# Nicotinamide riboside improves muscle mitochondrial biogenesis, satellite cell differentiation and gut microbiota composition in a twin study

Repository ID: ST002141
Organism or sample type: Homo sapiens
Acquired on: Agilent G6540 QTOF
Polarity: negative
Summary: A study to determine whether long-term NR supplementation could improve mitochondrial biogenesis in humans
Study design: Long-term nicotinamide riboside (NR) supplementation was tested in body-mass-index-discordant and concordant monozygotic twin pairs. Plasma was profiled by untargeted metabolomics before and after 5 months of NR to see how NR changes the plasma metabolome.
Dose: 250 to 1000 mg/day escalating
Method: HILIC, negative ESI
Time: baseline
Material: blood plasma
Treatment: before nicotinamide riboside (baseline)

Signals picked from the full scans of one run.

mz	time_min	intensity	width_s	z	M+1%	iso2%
446.992	0.20	1.1e3	7	-	-	-
855.009	0.20	8.4e2	8	-	-	-
829.006	0.20	8.4e2	18	-	-	-
538.996	0.21	1.2e3	17	-	-	-
492.999	0.21	1.1e3	9	-	-	-
688.996	0.21	1.1e3	21	-	-	-
558.999	0.21	9.8e2	13	-	-	-
751.009	0.21	8.8e2	7	-	-	-
779.004	0.22	1.2e3	32	-	-	-
518.996	0.22	1.2e3	12	-	-	-
521.000	0.22	1.0e3	6	-	-	-
378.992	0.22	9.9e2	13	-	-	-
410.989	0.22	9.4e2	6	-	-	-
298.994	0.22	8.9e2	3	-	-	-
286.975	0.22	8.3e2	6	-	-	-
458.997	0.23	1.1e3	7	-	-	-
577.002	0.23	9.5e2	5	-	-	-
454.996	0.24	1.2e3	8	-	-	-
352.994	0.24	1.1e3	5	-	-	-
399.005	0.24	1.1e3	6	-	-	-
975.006	0.24	9.6e2	20	-	-	-
801.013	0.24	8.2e2	7	-	-	-
384.992	0.25	1.1e3	6	-	-	-
402.994	0.25	1.1e3	7	-	-	-
437.001	0.25	1.1e3	9	-	-	-
380.994	0.25	1.0e3	13	-	-	-
542.990	0.25	1.0e3	8	-	-	-
298.997	0.25	1.0e3	5	-	-	-
330.997	0.25	9.7e2	7	-	-	-
434.995	0.26	1.2e3	6	-	-	-
414.992	0.26	1.0e3	6	-	-	-
258.996	0.26	1.0e3	7	-	-	-
464.993	0.26	1.0e3	12	-	-	-
236.980	0.26	9.6e2	9	-	-	-
791.005	0.26	8.1e2	14	-	-	-
190.995	0.26	8.0e2	4	-	-	-
510.994	0.27	1.1e3	10	-	-	-
664.992	0.27	1.1e3	4	-	-	-
530.995	0.28	1.2e3	13	-	-	-
593.005	0.28	9.6e2	6	-	-	-
286.987	0.28	9.3e2	7	-	-	-
673.001	0.29	1.1e3	13	-	-	-
384.998	0.29	1.0e3	4	-	-	-
755.010	0.29	1.0e3	2	-	-	-
547.001	0.29	9.6e2	8	-	-	-
853.013	0.29	8.9e2	5	-	-	-
579.004	0.31	1.2e3	9	-	-	-
460.994	0.31	1.0e3	6	-	-	-
256.989	0.32	1.2e3	9	-	-	-
616.989	0.32	9.5e2	4	-	-	-
849.001	0.32	8.6e2	11	-	-	-
887.004	0.32	8.3e2	20	-	-	-
514.998	0.33	1.2e3	17	-	-	-
576.996	0.33	1.1e3	6	-	-	-
328.991	0.33	9.7e2	11	-	-	-
881.003	0.33	8.7e2	7	-	-	-
520.994	0.34	1.3e3	9	-	-	-
633.000	0.34	1.1e3	7	-	-	-
290.998	0.34	1.0e3	9	-	-	-
360.989	0.34	1.0e3	7	-	-	-
398.998	0.34	9.0e2	9	-	-	-
885.000	0.35	8.3e2	9	-	-	-
448.993	0.36	1.1e3	9	-	-	-
564.993	0.36	9.3e2	6	-	-	-
693.004	0.36	8.7e2	12	-	-	-
973.006	0.36	7.9e2	13	-	-	-
740.996	0.37	8.0e2	4	-	-	-
476.989	0.38	1.2e3	9	-	-	-
883.008	0.38	8.9e2	18	-	-	-
488.989	0.38	8.9e2	4	-	-	-
252.989	0.38	8.0e2	4	-	-	-
665.003	0.44	1.2e3	31	-	-	-
723.007	0.44	1.2e3	12	-	-	-
833.003	0.44	1.2e3	7	-	-	-
702.997	0.44	1.1e3	7	-	-	-
823.005	0.44	1.0e3	41	-	-	-
819.006	0.45	1.2e3	18	-	-	-
669.000	0.45	1.2e3	31	-	-	-
851.007	0.45	1.1e3	29	-	-	-
805.005	0.46	1.3e3	9	-	-	-
680.999	0.46	1.3e3	9	-	-	-
250.995	0.46	1.2e3	4	-	-	-
739.009	0.46	1.2e3	22	-	-	-
745.005	0.46	1.2e3	16	-	-	-
254.989	0.46	1.2e3	6	-	-	-
328.995	0.46	1.2e3	21	-	-	-
685.004	0.46	1.2e3	28	-	-	-
711.006	0.46	1.1e3	10	-	-	-
288.996	0.46	1.1e3	6	-	-	-
857.009	0.46	1.0e3	12	-	-	-
915.012	0.46	8.8e2	14	-	-	-
589.003	0.47	1.3e3	13	-	-	-
761.001	0.47	1.2e3	31	-	-	-
693.002	0.47	1.2e3	10	-	-	-
783.007	0.47	1.2e3	14	-	-	-
717.001	0.47	1.2e3	9	-	-	-
602.999	0.47	1.2e3	50	-	-	-
795.005	0.47	1.2e3	31	-	-	-
538.997	0.47	1.1e3	31	-	-	-
889.001	0.47	1.1e3	6	-	-	-
270.991	0.47	1.1e3	4	-	-	-
919.010	0.47	1.1e3	24	-	-	-
773.002	0.47	1.1e3	17	-	-	-
803.004	0.47	1.1e3	21	-	-	-
807.007	0.47	1.1e3	26	-	-	-
973.014	0.47	1.1e3	4	-	-	-
192.990	0.47	1.1e3	15	-	-	-
875.010	0.47	1.0e3	25	-	-	-
809.008	0.47	1.0e3	50	-	-	-
885.006	0.47	1.0e3	7	-	-	-
887.002	0.47	1.0e3	13	-	-	-
282.998	0.47	9.6e2	9	-	-	-
278.988	0.47	9.4e2	5	-	-	-
925.007	0.47	8.4e2	10	-	-	-
170.988	0.47	8.4e2	4	-	-	-
943.012	0.47	8.2e2	13	-	-	-
228.992	0.48	1.3e3	37	-	-	-
689.002	0.48	1.2e3	18	-	-	-
212.979	0.48	1.2e3	5	-	-	-
831.007	0.48	1.2e3	31	-	-	-
709.005	0.48	1.2e3	34	-	-	-
719.005	0.48	1.2e3	28	-	-	-
923.009	0.48	1.1e3	17	-	-	-
873.010	0.48	1.1e3	13	-	-	-
955.012	0.48	1.0e3	11	-	-	-
845.003	0.48	1.0e3	18	-	-	-
811.006	0.48	1.0e3	28	-	-	-
939.008	0.48	1.0e3	20	-	-	-
987.006	0.48	9.7e2	7	-	-	-
855.006	0.48	9.4e2	14	-	-	-
342.994	0.49	1.2e3	7	-	-	-
785.005	0.49	1.0e3	28	-	-	-
793.008	0.49	1.0e3	19	-	-	-
208.985	0.49	9.8e2	10	-	-	-
853.009	0.49	9.2e2	11	-	-	-
817.004	0.49	9.2e2	16	-	-	-
863.004	0.49	9.0e2	42	-	-	-
933.010	0.49	8.7e2	30	-	-	-
983.013	0.49	8.1e2	16	-	-	-
789.010	0.50	1.2e3	12	-	-	-
829.003	0.50	1.1e3	8	-	-	-
839.000	0.50	1.1e3	6	-	-	-
891.012	0.50	1.1e3	8	-	-	-
937.009	0.50	1.0e3	23	-	-	-
883.010	0.50	1.0e3	25	-	-	-
238.996	0.50	1.0e3	10	-	-	-
921.008	0.50	9.1e2	48	-	-	-
859.009	0.50	9.1e2	32	-	-	-
947.010	0.50	8.5e2	12	-	-	-
787.007	0.51	1.2e3	9	-	-	-
849.010	0.51	1.1e3	7	-	-	-
927.013	0.51	1.0e3	11	-	-	-
224.997	0.51	9.3e2	17	-	-	-
917.014	0.51	8.8e2	21	-	-	-
512.999	0.52	1.2e3	24	-	-	-
773.010	0.52	1.1e3	13	-	-	-
777.006	0.52	1.0e3	74	-	-	-
833.008	0.52	9.5e2	13	-	-	-
953.002	0.52	8.7e2	6	-	-	-
764.999	0.52	8.1e2	7	-	-	-
380.994	0.53	1.1e3	4	-	-	-
827.008	0.53	1.1e3	26	-	-	-
959.011	0.53	8.5e2	31	-	-	-
639.006	0.54	1.0e3	4	-	-	-
801.001	0.54	1.0e3	5	-	-	-
951.005	0.54	8.4e2	7	-	-	-
518.996	0.55	1.1e3	4	-	-	-
759.004	0.55	1.0e3	54	-	-	-
895.002	0.55	8.2e2	12	-	-	-
706.997	0.56	1.0e3	6	-	-	-
786.999	0.56	9.6e2	12	-	-	-
602.994	0.57	1.1e3	10	-	-	-
995.003	0.58	8.4e2	6	-	-	-
331.130	0.61	1.1e3	3	-	-	-
663.230	0.62	1.2e3	3	-	-	-
246.995	0.63	1.0e3	7	-	-	-
284.997	0.63	1.0e3	9	-	-	-
993.006	0.63	8.5e2	8	-	-	-
787.012	0.64	1.2e3	15	-	-	-
256.988	0.64	1.2e3	22	-	-	-
322.994	0.64	1.2e3	19	-	-	-
260.998	0.64	1.2e3	4	-	-	-
715.003	0.64	1.1e3	17	-	-	-
695.002	0.65	1.2e3	12	-	-	-
745.004	0.65	1.1e3	13	-	-	-
717.001	0.65	1.1e3	12	-	-	-
857.006	0.65	9.9e2	21	-	-	-
843.008	0.65	9.7e2	26	-	-	-
180.989	0.65	9.6e2	8	-	-	-
903.000	0.65	8.3e2	4	-	-	-
478.996	0.66	1.2e3	26	-	-	-
366.995	0.66	1.2e3	15	-	-	-
819.003	0.66	1.2e3	15	-	-	-
561.005	0.66	1.1e3	6	-	-	-
330.999	0.66	1.0e3	7	-	-	-
657.007	0.66	1.0e3	9	-	-	-
659.005	0.66	1.0e3	19	-	-	-
911.012	0.66	9.1e2	18	-	-	-
869.003	0.66	8.2e2	34	-	-	-
615.002	0.67	1.2e3	21	-	-	-
643.003	0.67	1.2e3	31	-	-	-
599.006	0.67	1.1e3	6	-	-	-
412.994	0.67	1.1e3	20	-	-	-
292.990	0.67	1.1e3	15	-	-	-
735.004	0.67	9.7e2	7	-	-	-
807.012	0.67	9.0e2	9	-	-	-
282.998	0.67	8.6e2	15	-	-	-
725.012	0.67	8.6e2	7	-	-	-
805.005	0.67	8.3e2	16	-	-	-
448.997	0.68	1.2e3	14	-	-	-
348.999	0.68	1.2e3	4	-	-	-
1586.134	0.68	1.2e3	2	-	-	-
755.004	0.68	9.9e2	67	-	-	-
823.019	0.68	8.4e2	6	-	-	-
839.007	0.68	8.2e2	22	-	-	-
302.992	0.69	1.2e3	14	-	-	-
588.996	0.69	1.2e3	34	-	-	-
617.004	0.69	1.1e3	8	-	-	-
669.007	0.69	1.1e3	13	-	-	-
310.993	0.69	1.1e3	17	-	-	-
312.993	0.69	1.0e3	6	-	-	-
131.071	0.69	9.0e2	3	-	-	-
190.994	0.69	8.2e2	24	-	-	-
683.002	0.70	1.2e3	21	-	-	-
517.007	0.70	1.2e3	5	-	-	-
518.996	0.70	1.2e3	10	-	-	-
321.000	0.70	1.1e3	7	-	-	-
803.008	0.70	1.0e3	60	-	-	-
364.995	0.70	9.3e2	5	-	-	-
841.007	0.70	8.7e2	21	-	-	-
638.998	0.71	1.1e3	18	-	-	-
234.984	0.71	9.0e2	6	-	-	-
771.004	0.71	7.9e2	9	-	-	-
360.996	0.72	1.0e3	7	-	-	-
845.002	0.72	1.0e3	4	-	-	-
613.006	0.72	9.4e2	6	-	-	-
578.996	0.73	1.2e3	7	-	-	-
703.003	0.73	1.1e3	39	-	-	-
320.994	0.73	9.8e2	10	-	-	-
592.994	0.73	9.3e2	15	-	-	-
953.006	0.73	8.1e2	13	-	-	-
574.995	0.74	1.1e3	7	-	-	-
113.989	0.74	8.6e2	12	-	-	-
178.880	0.75	9.2e2	10	-	-	-
432.996	0.76	1.3e3	61	-	-	-
616.994	0.76	1.1e3	3	-	-	-
284.993	0.76	9.4e2	6	-	-	-
757.012	0.76	8.6e2	13	-	-	-
870.546	0.76	8.0e2	12	-	-	-
492.994	0.77	1.2e3	12	-	-	-
463.001	0.77	1.1e3	6	-	-	-
590.997	0.77	1.1e3	14	-	-	-
608.998	0.77	1.1e3	5	-	-	-
558.996	0.77	1.0e3	13	-	-	-
862.997	0.77	9.3e2	6	-	-	-
807.005	0.77	8.7e2	7	-	-	-
271.002	0.77	8.6e2	13	-	-	-
877.008	0.78	9.7e2	17	-	-	-
362.990	0.78	9.2e2	5	-	-	-
381.001	0.79	1.2e3	5	-	-	-
442.999	0.79	1.0e3	6	-	-	-
631.240	0.79	9.2e2	6	-	-	-
658.995	0.79	9.0e2	4	-	-	-
392.991	0.80	1.2e3	18	-	-	-
404.997	0.80	1.0e3	14	-	-	-
845.010	0.80	9.9e2	26	-	-	-
208.984	0.81	8.2e2	13	-	-	-
444.999	0.82	1.2e3	7	-	-	-
579.005	0.82	1.2e3	5	-	-	-
378.999	0.82	1.1e3	9	-	-	-
296.996	0.82	1.0e3	10	-	-	-
510.999	0.82	9.5e2	15	-	-	-
821.005	0.82	9.1e2	20	-	-	-
536.994	0.83	1.1e3	9	-	-	-
342.987	0.83	9.8e2	6	-	-	-
225.062	0.84	1.1e3	2	-	-	-
250.995	0.86	1.1e3	17	-	-	-
731.002	0.86	1.0e3	15	-	-	-
426.995	0.86	9.5e2	7	-	-	-
855.010	0.88	7.9e2	4	-	-	-
360.995	0.89	9.0e2	9	-	-	-
482.994	0.90	1.2e3	9	-	-	-
292.992	0.90	9.9e2	4	-	-	-
611.000	0.91	1.2e3	10	-	-	-
330.990	0.91	1.1e3	6	-	-	-
304.987	0.91	9.7e2	7	-	-	-
651.003	0.91	8.9e2	13	-	-	-
413.002	0.92	1.1e3	5	-	-	-
383.004	0.92	1.0e3	4	-	-	-
595.006	0.92	9.6e2	7	-	-	-
574.995	0.92	9.6e2	8	-	-	-
578.997	0.92	9.5e2	9	-	-	-
832.998	0.92	8.6e2	7	-	-	-
657.004	0.92	8.4e2	7	-	-	-
773.582	0.93	9.6e2	4	-	-	-
296.998	0.93	9.2e2	9	-	-	-
518.989	0.93	9.1e2	6	-	-	-
684.992	0.93	8.1e2	6	-	-	-
328.989	0.94	1.1e3	13	-	-	-
757.000	0.94	8.1e2	13	-	-	-
763.005	0.95	1.0e3	39	-	-	-
256.986	0.95	8.0e2	5	-	-	-
570.990	0.96	1.0e3	8	-	-	-
348.992	0.96	9.2e2	9	-	-	-
288.994	0.96	8.5e2	12	-	-	-
472.991	0.97	1.0e3	7	-	-	-
442.990	0.97	8.0e2	6	-	-	-
805.003	0.98	9.8e2	23	-	-	-
750.540	0.98	8.7e2	2	-	-	-
516.999	1.02	1.2e3	18	-	-	-
535.001	1.02	1.1e3	17	-	-	-
524.998	1.02	1.1e3	10	-	-	-
737.002	1.02	1.1e3	39	-	-	-
665.001	1.02	1.1e3	9	-	-	-
564.994	1.02	1.0e3	8	-	-	-
871.010	1.02	9.7e2	12	-	-	-
761.006	1.02	9.7e2	53	-	-	-
576.994	1.02	9.7e2	11	-	-	-
224.996	1.02	9.5e2	32	-	-	-
704.995	1.02	8.6e2	17	-	-	-
907.014	1.02	8.4e2	20	-	-	-
911.009	1.02	8.4e2	25	-	-	-
260.997	1.02	8.1e2	9	-	-	-
426.995	1.03	1.3e3	10	-	-	-
508.992	1.03	1.3e3	20	-	-	-
527.000	1.03	1.3e3	26	-	-	-
581.001	1.03	1.2e3	20	-	-	-
613.004	1.03	1.2e3	14	-	-	-
569.001	1.03	1.2e3	43	-	-	-
593.001	1.03	1.2e3	32	-	-	-
252.993	1.03	1.2e3	3	-	-	-
669.004	1.03	1.2e3	18	1	50	82
633.001	1.03	1.2e3	35	-	-	-
577.004	1.03	1.2e3	9	-	-	-
717.004	1.03	1.2e3	29	-	-	-
410.996	1.03	1.2e3	9	-	-	-
378.998	1.03	1.2e3	4	-	-	-
176.998	1.03	1.2e3	7	-	-	-
609.000	1.03	1.2e3	13	-	-	-
601.003	1.03	1.1e3	32	-	-	-
673.009	1.03	1.1e3	10	-	-	-
236.997	1.03	1.1e3	4	-	-	-
725.005	1.03	1.1e3	13	-	-	-
610.999	1.03	1.1e3	6	-	-	-
653.005	1.03	1.0e3	5	-	-	-
628.997	1.03	1.0e3	20	-	-	-
769.003	1.03	1.0e3	23	-	-	-
771.004	1.03	9.7e2	15	-	-	-
721.004	1.03	9.5e2	13	-	-	-
851.009	1.03	9.3e2	31	-	-	-
248.998	1.03	9.2e2	17	-	-	-
765.003	1.03	9.1e2	17	-	-	-
787.004	1.03	9.1e2	42	-	-	-
328.995	1.03	9.0e2	7	-	-	-
915.008	1.03	8.9e2	13	-	-	-
995.012	1.03	8.8e2	15	-	-	-
364.994	1.03	8.7e2	5	-	-	-
791.011	1.03	8.7e2	13	-	-	-
322.994	1.04	1.3e3	11	-	-	-
599.001	1.04	1.2e3	24	-	-	-
354.998	1.04	1.2e3	14	-	-	-
254.990	1.04	1.2e3	5	-	-	-
522.996	1.04	1.2e3	12	-	-	-
513.001	1.04	1.2e3	12	-	-	-
380.996	1.04	1.2e3	9	-	-	-
320.994	1.04	1.2e3	17	-	-	-
631.004	1.04	1.2e3	10	-	-	-
619.003	1.04	1.2e3	37	-	-	-
558.998	1.04	1.2e3	36	-	-	-
496.996	1.04	1.2e3	28	-	-	-
209.005	1.04	1.1e3	4	-	-	-
627.005	1.04	1.1e3	7	-	-	-
719.005	1.04	1.1e3	31	-	-	-
683.001	1.04	1.1e3	9	-	-	-
190.995	1.04	1.1e3	5	-	-	-
506.995	1.04	1.1e3	20	-	-	-
731.002	1.04	1.1e3	11	-	-	-
711.000	1.04	1.1e3	21	-	-	-
732.996	1.04	1.0e3	12	-	-	-
691.005	1.04	1.0e3	21	-	-	-
744.999	1.04	1.0e3	26	-	-	-
668.998	1.04	1.0e3	9	-	-	-
983.005	1.04	1.0e3	7	-	-	-
773.002	1.04	1.0e3	25	-	-	-
689.007	1.04	9.9e2	18	-	-	-
789.007	1.04	9.8e2	26	-	-	-
448.307	1.04	9.8e2	2	-	-	-
168.990	1.04	9.7e2	9	-	-	-
861.004	1.04	9.5e2	29	-	-	-
212.987	1.04	9.5e2	9	-	-	-
228.992	1.04	9.1e2	21	-	-	-
767.002	1.04	9.1e2	35	1	57	-
793.011	1.04	8.7e2	11	-	-	-
266.993	1.04	8.6e2	11	-	-	-
891.005	1.04	8.2e2	20	-	-	-
917.012	1.04	8.2e2	13	-	-	-
216.991	1.04	8.1e2	10	-	-	-
132.868	1.04	8.1e2	3	-	-	-
518.999	1.05	1.3e3	20	-	-	-
462.998	1.05	1.2e3	23	-	-	-
